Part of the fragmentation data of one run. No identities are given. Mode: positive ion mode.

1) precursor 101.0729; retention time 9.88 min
40-100%: m/z 101.0745
10-40%: m/z 89.0042

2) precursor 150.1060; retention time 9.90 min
40-100%: m/z 150.1060
10-40%: m/z 80.9495 106.0667 110.0838 123.0951
0-10%: m/z 96.0814 108.0543 110.0762 126.9711 134.0812

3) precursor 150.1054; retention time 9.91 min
40-100%: m/z 150.1046
10-40%: m/z 109.0787 122.0752
0-10%: m/z 80.9488 82.9445 110.0891 116.9739 134.0735

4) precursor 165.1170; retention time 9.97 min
40-100%: m/z 165.1173
10-40%: m/z 83.0623 120.0818 123.0864 124.0899 125.0887
0-10%: m/z 106.0316 126.1019 148.0880 163.1019

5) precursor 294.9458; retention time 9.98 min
40-100%: m/z 90.9779 158.9667
10-40%: m/z 83.0870 143.0436 226.9619 254.2956
0-10%: m/z 81.0658 137.0746 191.0895 221.1093

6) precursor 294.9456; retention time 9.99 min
40-100%: m/z 90.9786
10-40%: m/z 158.9688 226.9520 235.2438 293.1834
0-10%: m/z 98.1027 160.0400 181.0123 229.0662 236.1451

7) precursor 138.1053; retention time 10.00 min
40-100%: m/z 138.1049
0-10%: m/z 81.0457 93.0270 109.0608 110.0631 121.0759 122.1049 123.0922

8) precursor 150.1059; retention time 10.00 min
40-100%: m/z 150.1059
10-40%: m/z 109.0827 111.0702 133.0772
0-10%: m/z 92.0498 93.0583 108.0430 110.0878 124.0935 133.0945

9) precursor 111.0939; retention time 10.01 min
40-100%: m/z 111.0936
0-10%: m/z 88.0059 93.0472

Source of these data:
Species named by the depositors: Homo sapiens
Acquired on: maXis
Method: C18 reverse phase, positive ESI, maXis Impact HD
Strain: Gardnerella vaginalis JCP7276
Medium: reinforced clostridial medium
Material: culture supernatant
Setting: anaerobic
Extract: SPE, 100% methanol elution
Study: HMP cultures full set
